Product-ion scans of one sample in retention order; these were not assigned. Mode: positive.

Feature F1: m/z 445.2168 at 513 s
strong (>30%): 445.2163
weak (<5%): 250.0014 252.0047 263.0126 321.0741 347.1051 364.2990 442.3555 442.4420 443.3520

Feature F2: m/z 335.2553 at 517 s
strong (>30%): 187.1486 203.0849 211.1143 223.1495 235.1499 249.1634 279.1730 319.2974 333.2242 333.2562

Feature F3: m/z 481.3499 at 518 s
strong (>30%): 481.3491
medium (5-30%): 231.1172 233.1219 244.1131 245.1148 367.2636
weak (<5%): 204.1006 368.2671 390.2153 478.4500

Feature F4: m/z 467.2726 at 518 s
strong (>30%): 193.1000 207.1116 216.0917 219.1199 229.1006 231.1202 232.1157 362.3382 464.3181 464.4246

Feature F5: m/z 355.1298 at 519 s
strong (>30%): 273.0498 274.0498
medium (5-30%): 174.1024 175.1369 179.9940 224.1689 240.0714 257.1294 268.2086 353.2850

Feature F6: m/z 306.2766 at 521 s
strong (>30%): 195.1236 197.1334 199.1515 223.1523 234.1039 235.1442 237.1614 263.1549 289.2833 304.1731

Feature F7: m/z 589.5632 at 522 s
strong (>30%): 306.2765
medium (5-30%): 284.2945 307.2775 308.2896
weak (<5%): 195.1234 213.1657 231.1188 285.2964 286.1394 587.4224

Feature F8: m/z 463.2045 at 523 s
strong (>30%): 215.0889 216.0930 231.1176 250.1427
medium (5-30%): 217.0970 229.1010 232.1298 460.3976 461.3304 461.3859

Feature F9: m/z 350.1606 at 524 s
strong (>30%): 167.9926
medium (5-30%): 179.0809 225.1379 233.1306 253.1542 271.2323 275.1466 284.3000 293.1881 348.3446

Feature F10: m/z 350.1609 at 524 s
strong (>30%): 167.9949 348.2357
medium (5-30%): 168.9952 183.1138 189.1584 195.1199 217.1047 225.1664 334.2253 347.2393

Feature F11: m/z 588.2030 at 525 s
strong (>30%): 181.1047 223.0916 284.2935 306.2745 362.0706 403.2066 404.2102 466.1474 531.2363 586.3486

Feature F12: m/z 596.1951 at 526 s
strong (>30%): 191.1435 298.3094 446.0913 596.1938
medium (5-30%): 299.3128 383.2240 447.0942 540.1406 541.1301 542.1346

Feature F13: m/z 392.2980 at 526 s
strong (>30%): 181.1049 293.1958
medium (5-30%): 182.1076 193.1038 227.1407 249.1637 250.1715 275.1775 309.3248 392.2986

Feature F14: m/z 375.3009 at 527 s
strong (>30%): 210.1427 211.1445 250.1710
medium (5-30%): 194.1099 195.1206 209.1330 213.1233 327.3019 359.2814 373.2570

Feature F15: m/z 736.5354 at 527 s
strong (>30%): 208.0836 232.0791 310.3135 675.4077 676.4308 733.3989 733.4505 734.3523 734.6052 736.5247

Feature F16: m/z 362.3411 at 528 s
strong (>30%): 182.1578 362.3445
medium (5-30%): 196.1730 238.2166 245.2232 263.2354 280.2613 281.2740 360.3274 360.3652

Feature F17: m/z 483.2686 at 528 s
strong (>30%): 197.9498 230.0923 231.1096 233.1194 251.1573 378.3576 410.3549 481.2535 481.3555 483.2751

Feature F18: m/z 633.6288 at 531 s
strong (>30%): 310.3087 324.3262 631.4713
medium (5-30%): 242.2498 311.3137 325.3277 631.4087
weak (<5%): 199.9688 231.1154 515.3703

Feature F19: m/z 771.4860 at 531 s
strong (>30%): 459.2339 460.2332 461.2287 771.4844
medium (5-30%): 184.0748 462.2319 463.2287
weak (<5%): 315.1083 559.3124 646.4048

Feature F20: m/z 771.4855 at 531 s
strong (>30%): 459.2331 460.2337 461.2299 771.4844
medium (5-30%): 184.0720 462.2317 463.2285
weak (<5%): 315.1010 464.2373 769.4559

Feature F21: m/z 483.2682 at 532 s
strong (>30%): 204.0910 207.1209 232.1196 247.0691 247.2090 262.0470 367.1950 480.4508 481.4218 481.4728

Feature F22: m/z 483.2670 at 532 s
strong (>30%): 191.1418 219.1152 231.1157 233.1283 247.1107 369.0850 400.2980 480.2621 481.3503 483.2676

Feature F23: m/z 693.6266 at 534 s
strong (>30%): 332.2905 384.3250 385.2338
medium (5-30%): 310.3111 311.3110 334.3074 385.3259 386.2400 386.3373 691.3762

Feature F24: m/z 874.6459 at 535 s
strong (>30%): 311.2937
medium (5-30%): 197.0789 312.2937 355.3226 362.3456 815.4401 871.4734 871.5164 871.6003 872.5691

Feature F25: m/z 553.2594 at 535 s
strong (>30%): 263.2353 297.2242 310.3093 439.2332 491.3733 551.3641
medium (5-30%): 175.1513 358.1663 386.2730 440.2390

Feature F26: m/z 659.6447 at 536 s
strong (>30%): 298.3092 310.3114 362.3385
medium (5-30%): 299.3163 311.3139 343.2041 350.3399 351.3422 363.3470 657.4123

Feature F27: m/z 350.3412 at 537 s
strong (>30%): 330.2243 350.3439
medium (5-30%): 215.0868 233.2294 238.1684 241.1564 251.2381 268.2611 348.2330 348.3246

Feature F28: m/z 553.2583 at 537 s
strong (>30%): 263.2367 308.2937 386.2702 551.3582
medium (5-30%): 181.0979 193.1654 245.2260 297.2316 387.2803 550.3446

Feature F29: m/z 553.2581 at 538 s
strong (>30%): 263.2354 297.2261 386.2732 551.3513
medium (5-30%): 208.1298 211.1573 225.1251 387.2747 551.2532 551.2824

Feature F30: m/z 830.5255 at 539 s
strong (>30%): 311.2979 641.3528 813.4960
medium (5-30%): 457.2747 642.3560 659.3582 814.5035 815.5045 827.5062 828.4755

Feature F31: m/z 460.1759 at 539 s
strong (>30%): 189.1280 237.1271 404.1123
medium (5-30%): 190.1307 195.0782 238.1301 405.1174 406.1179 460.1751
weak (<5%): 208.0891

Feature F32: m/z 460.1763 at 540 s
strong (>30%): 189.1266 237.1282 404.1120
medium (5-30%): 238.1311 356.1104 359.3282 405.1153 460.1746
weak (<5%): 222.1060 458.4682

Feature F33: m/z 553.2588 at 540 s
strong (>30%): 185.0818 297.2272 379.2090 386.2681 491.3337 551.3531
medium (5-30%): 221.1337 308.2932 387.2732 439.2348

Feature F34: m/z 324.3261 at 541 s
strong (>30%): 200.1980 213.1579 253.1980 256.2613 268.2630 324.3214
medium (5-30%): 184.1676 199.1491 199.9621 267.2136

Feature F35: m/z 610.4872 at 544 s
strong (>30%): 311.2935
medium (5-30%): 191.1454 312.2988 343.2044 548.2821 607.2958 608.2919
weak (<5%): 231.1178 244.1138 549.2825

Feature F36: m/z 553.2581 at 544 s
strong (>30%): 245.2269 263.2369 297.2226 386.2717 387.2758 551.3555
medium (5-30%): 312.2994 388.2669 458.2131 504.2036

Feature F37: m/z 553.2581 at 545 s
strong (>30%): 245.2291 263.2375 297.2254 386.2707 504.2045 551.3523
medium (5-30%): 298.2232 308.2942 387.2800 388.2656

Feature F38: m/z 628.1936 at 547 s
strong (>30%): 285.0097 299.0618 355.0697
medium (5-30%): 223.0632 225.0444 281.0493 300.0634 341.0210 356.0703 359.0267

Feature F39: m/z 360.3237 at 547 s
strong (>30%): 360.3193
medium (5-30%): 208.1234 232.1725 247.1448 249.1236 262.1642 265.1276 265.1606 291.2529 358.2529

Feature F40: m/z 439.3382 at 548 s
strong (>30%): 439.3392
medium (5-30%): 231.1131 256.2666 257.2654 262.1630 338.3459 393.2798 436.3876 437.2850 437.3942

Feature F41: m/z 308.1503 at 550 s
strong (>30%): 167.9956 168.9959 308.1547
medium (5-30%): 168.0377 169.9885 215.1849 219.8735 224.2175 264.1723 278.1661

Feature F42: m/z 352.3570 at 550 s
strong (>30%): 199.9658 228.0475 268.2628 282.2864 352.3547
medium (5-30%): 184.1668 198.1899 226.2177 270.1879 350.3454

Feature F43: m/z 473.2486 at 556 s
strong (>30%): 473.2483
medium (5-30%): 308.2962
weak (<5%): 167.9977 250.0070 252.0015 263.0126 265.0082 362.2299 430.2214 470.3864

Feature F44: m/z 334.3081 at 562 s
strong (>30%): 167.9926 183.1124 195.1147 218.1538 221.1367 224.1263 240.2310 256.2635 332.2092 334.3094

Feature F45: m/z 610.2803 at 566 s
strong (>30%): 295.2058
medium (5-30%): 217.1586 281.1548 296.2082 356.1130 443.2949 554.2153 610.2820
weak (<5%): 357.1183 607.4536

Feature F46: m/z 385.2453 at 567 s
strong (>30%): 273.1203 385.2461
medium (5-30%): 181.1018 274.1241 275.1130 369.3244 383.3454
weak (<5%): 256.2603 329.2285 367.2292

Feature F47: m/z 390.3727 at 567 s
strong (>30%): 291.2675 388.3491 390.3692
medium (5-30%): 167.9912 221.1307 225.1623 306.2776 308.2947 352.3618 388.3871

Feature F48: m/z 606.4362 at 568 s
strong (>30%): 235.1339 258.1501 276.1598 295.2075 322.1644 336.1803 434.2935
medium (5-30%): 217.1212 259.1521 606.4412

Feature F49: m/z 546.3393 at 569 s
strong (>30%): 191.1425 206.1011
medium (5-30%): 176.1494 207.1082 314.1559 315.1419 356.2010 371.2050 544.4822 546.3370

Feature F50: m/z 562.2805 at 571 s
strong (>30%): 247.2056
medium (5-30%): 233.1528 248.2095 282.2791 310.3123 356.1132 395.2922 506.2160 562.2786
weak (<5%): 251.0478

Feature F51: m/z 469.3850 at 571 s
strong (>30%): 469.3863
medium (5-30%): 279.8936 305.2203 364.3549 466.4340 467.4412
weak (<5%): 240.2346 312.1991 338.3475 365.3506

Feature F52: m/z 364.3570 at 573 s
strong (>30%): 199.9668 282.2762 284.0331
medium (5-30%): 166.9869 200.9641 229.1006 283.2486 284.2943 362.3396 364.3541

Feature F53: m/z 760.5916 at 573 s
strong (>30%): 184.0750 757.5151
medium (5-30%): 185.0763 199.9652 291.2310 498.3824 575.5015 758.0171 758.4933 758.5336

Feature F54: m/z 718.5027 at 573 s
strong (>30%): 326.3424 338.3456 575.4997 577.4820
medium (5-30%): 291.2326 390.3751 572.3862 573.3919 576.5059 578.4799

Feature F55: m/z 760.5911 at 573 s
strong (>30%): 184.0732
medium (5-30%): 185.0782 199.9657 291.2301 338.3521 421.3434 498.3775 757.5120 758.0162 758.5151

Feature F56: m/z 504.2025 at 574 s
strong (>30%): 251.0467
medium (5-30%): 190.1273 191.1438 201.1643 252.0510 377.1837 424.0029 449.1498 501.3840 502.4398

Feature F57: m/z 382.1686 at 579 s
strong (>30%): 199.9658
medium (5-30%): 166.9861 200.9663 201.9612 380.2985
weak (<5%): 165.9774 167.9774 225.1627 379.3090 380.3870

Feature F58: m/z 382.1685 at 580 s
strong (>30%): 199.9660
medium (5-30%): 165.9758 166.9868 200.9688 201.9618 215.1463 284.2918 379.2940 380.3080 380.3276

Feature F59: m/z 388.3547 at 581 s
strong (>30%): 304.1744 305.1737 386.2504
medium (5-30%): 186.0553 205.1046 263.0178 306.1667 356.1374 386.2906 388.3559

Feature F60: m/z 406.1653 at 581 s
strong (>30%): 284.2939 366.3758
medium (5-30%): 167.9945 171.1179 239.1756 272.1230 285.2960 367.3754 404.2856 406.1686

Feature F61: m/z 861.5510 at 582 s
strong (>30%): 415.1728 416.1779 471.2377 472.2432 527.3013 528.3009 861.5556
medium (5-30%): 366.3774 563.2242 731.4198

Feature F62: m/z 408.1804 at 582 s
strong (>30%): 183.1164 239.1797 284.2932 366.3729
medium (5-30%): 167.9956 171.1152 240.1854 241.1888 367.3738 406.1707

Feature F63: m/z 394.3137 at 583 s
strong (>30%): 189.1303 261.2573 275.2658 311.3371 376.3001 392.2079 392.2937 392.3340 392.3923 394.3124

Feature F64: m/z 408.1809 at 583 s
strong (>30%): 239.1786 284.2937 366.3748
medium (5-30%): 167.9928 171.1148 240.1806 285.2964 367.3766 406.3435 408.1786

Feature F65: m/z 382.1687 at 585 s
strong (>30%): 199.9662
medium (5-30%): 166.9858 200.9688 201.9629
weak (<5%): 165.9771 380.2965

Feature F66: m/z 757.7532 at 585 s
strong (>30%): 366.3727 392.3881 393.3916
medium (5-30%): 284.2940 367.3758
weak (<5%): 184.0716 368.3777 390.3718 394.3935 395.3284

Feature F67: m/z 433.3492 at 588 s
strong (>30%): 431.3320 433.3488
medium (5-30%): 199.1485 203.1797 223.1508 266.2025 271.2430 430.4453 431.2328 431.4368

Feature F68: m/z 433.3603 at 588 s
strong (>30%): 266.2000 431.3307 431.4353
medium (5-30%): 167.9934 175.1460 201.1618 209.1386 223.1527 265.1952 415.3324

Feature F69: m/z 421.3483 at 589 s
strong (>30%): 201.1647 253.1942 419.3324 421.3496
medium (5-30%): 169.1030 209.1361 255.2068 280.2589 369.3588 371.3741

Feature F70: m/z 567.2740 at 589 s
strong (>30%): 282.2793 299.3059 310.3117 311.3130
medium (5-30%): 187.1463 245.2243 263.2333 283.2866 400.2845 401.2978

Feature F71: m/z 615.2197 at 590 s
strong (>30%): 448.2332 449.2350
medium (5-30%): 167.9937 450.2383
weak (<5%): 169.9877 313.2215 446.2239 451.2407 612.3561 613.4240

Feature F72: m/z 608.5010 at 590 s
strong (>30%): 310.3124 605.4545 606.4551
medium (5-30%): 187.1458 308.2992 311.3206 336.3228 466.4025 562.4929 592.5074

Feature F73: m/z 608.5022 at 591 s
strong (>30%): 308.2941 310.3098
medium (5-30%): 253.1959 311.2035 311.3171 360.3226 480.4143 563.5077 605.4583 606.4763

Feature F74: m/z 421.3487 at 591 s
strong (>30%): 419.3272 421.3498
medium (5-30%): 171.1142 175.1417 191.1747 199.1518 253.1938 255.2091 331.3391 403.3317

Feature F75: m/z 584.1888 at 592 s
strong (>30%): 282.1867 335.1260 417.2003 418.2042
medium (5-30%): 245.1201 419.2116 547.4457 565.4661 567.4662 582.4883

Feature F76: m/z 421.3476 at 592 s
strong (>30%): 255.2088 419.3358 421.3516
medium (5-30%): 197.1293 199.1496 253.1961 254.2052 371.3654 375.3013 401.3214

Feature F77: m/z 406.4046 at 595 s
strong (>30%): 294.2814 324.3272 350.3387 404.2915 404.3359 404.3934 406.4068
medium (5-30%): 198.1886 308.2979 322.3080

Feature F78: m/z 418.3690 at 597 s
strong (>30%): 283.2634 416.3874
medium (5-30%): 167.9932 238.1756 284.2622 312.3276 334.3100 338.2523 369.3468 416.3350

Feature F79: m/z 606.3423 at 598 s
strong (>30%): 167.9939 308.2948 310.3145 603.4086 604.4013
medium (5-30%): 211.1494 255.2093 360.3221 439.2102 604.4947

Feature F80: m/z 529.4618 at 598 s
strong (>30%): 199.0557 275.0874 310.3086 325.1920 345.2168 364.3568 387.2057 401.2206 513.3508 514.3492

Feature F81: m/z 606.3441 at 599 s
strong (>30%): 167.9943 308.2928 310.3089 432.3117 562.5029 603.3983 604.4114 604.4587
medium (5-30%): 362.3397 442.1281

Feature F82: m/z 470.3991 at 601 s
strong (>30%): 364.3569
medium (5-30%): 247.2450 282.2772 304.2213 306.2338 365.3600 468.4583
weak (<5%): 265.2498 303.2094 366.3699

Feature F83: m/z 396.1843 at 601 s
strong (>30%): 199.9665 394.3460
medium (5-30%): 166.9848 200.9700 201.9626
weak (<5%): 165.9786 229.1954 253.1975 312.3297 316.2646

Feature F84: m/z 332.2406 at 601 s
strong (>30%): 332.2410
weak (<5%): 197.9886 207.1191 215.0870 246.1277 272.0912 294.1886 330.2246 330.2758 330.3160

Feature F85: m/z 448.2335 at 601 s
strong (>30%): 445.3524 448.2355
medium (5-30%): 167.9972 245.2241 257.2632 281.2246 281.2458 430.2284 445.4535 446.3631

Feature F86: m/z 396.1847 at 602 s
strong (>30%): 199.9658 394.3458
medium (5-30%): 166.9852 200.9687 201.9620 312.3239
weak (<5%): 165.9796 167.9874 313.3254 393.3114

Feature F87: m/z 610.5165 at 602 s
strong (>30%): 308.2948 310.3087
medium (5-30%): 187.1535 211.1471 253.1990 311.3170 360.3257 362.3393 448.2366 519.4565

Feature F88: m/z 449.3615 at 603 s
strong (>30%): 447.3629
medium (5-30%): 167.9915 199.0485 206.0675 281.2481 284.2104 289.2868 430.3676 433.3528 446.3731

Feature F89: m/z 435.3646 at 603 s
strong (>30%): 433.3458 435.3647
medium (5-30%): 191.0903 197.1388 250.1565 273.2577 292.2274 299.2755 340.3223 349.2524

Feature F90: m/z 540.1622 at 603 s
strong (>30%): 291.0980 373.1758
medium (5-30%): 221.0205 257.1120 282.2847 292.1090 293.0924 318.2768 374.1826 538.4600

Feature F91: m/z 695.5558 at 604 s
strong (>30%): 264.2708 265.2528 379.2970 397.3049
medium (5-30%): 282.2755 296.2954 300.2898 398.3058 680.6567 692.4211

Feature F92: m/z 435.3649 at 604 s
strong (>30%): 433.3562 435.3619
medium (5-30%): 247.2365 267.2126 268.2158 385.3803 432.3177 432.3570 433.4191 433.4457

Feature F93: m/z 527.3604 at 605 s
strong (>30%): 199.0547 275.0823 325.1920 401.2226
medium (5-30%): 246.1800 359.2523 402.2251 513.3517 525.3641 527.3635

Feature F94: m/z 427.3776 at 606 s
strong (>30%): 185.1177 203.1265 206.1850 259.2453 332.3125 370.3471 371.2533 424.4554 425.2791 425.3813

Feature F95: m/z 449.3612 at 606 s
strong (>30%): 447.3647
medium (5-30%): 175.1445 203.1341 207.2205 225.1625 245.2239 281.2544 446.3368 446.3719 447.2855

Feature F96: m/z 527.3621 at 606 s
strong (>30%): 275.0825 401.2227
medium (5-30%): 199.0531 276.0843 325.1909 326.1903 387.2101 402.2247 403.2280 527.3593

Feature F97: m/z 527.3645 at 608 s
strong (>30%): 275.0838 401.2240 402.2261 527.3646
medium (5-30%): 199.0521 276.0872 361.2759
weak (<5%): 277.0855 403.2248 430.1864

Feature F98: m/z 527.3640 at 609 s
strong (>30%): 275.0830 401.2237 402.2249
medium (5-30%): 199.0508 276.0872 527.3635
weak (<5%): 199.0887 277.0927 310.3097 325.1924

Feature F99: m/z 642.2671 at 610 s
strong (>30%): 308.2948 475.2816
medium (5-30%): 177.0872 193.1196 309.2960 401.2245 474.2523 476.2863 477.2837 527.3707

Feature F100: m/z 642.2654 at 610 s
strong (>30%): 308.2957 475.2797
medium (5-30%): 177.0901 193.1205 309.2997 401.2285 474.2524 476.2833 527.3651 528.3672

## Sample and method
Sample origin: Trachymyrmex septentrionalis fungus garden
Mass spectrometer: maXis
Sample: extract: dichloromethane/methanol; method: C18 reversed phase, ESI, maXis Q-TOF; material: fungus garden
Data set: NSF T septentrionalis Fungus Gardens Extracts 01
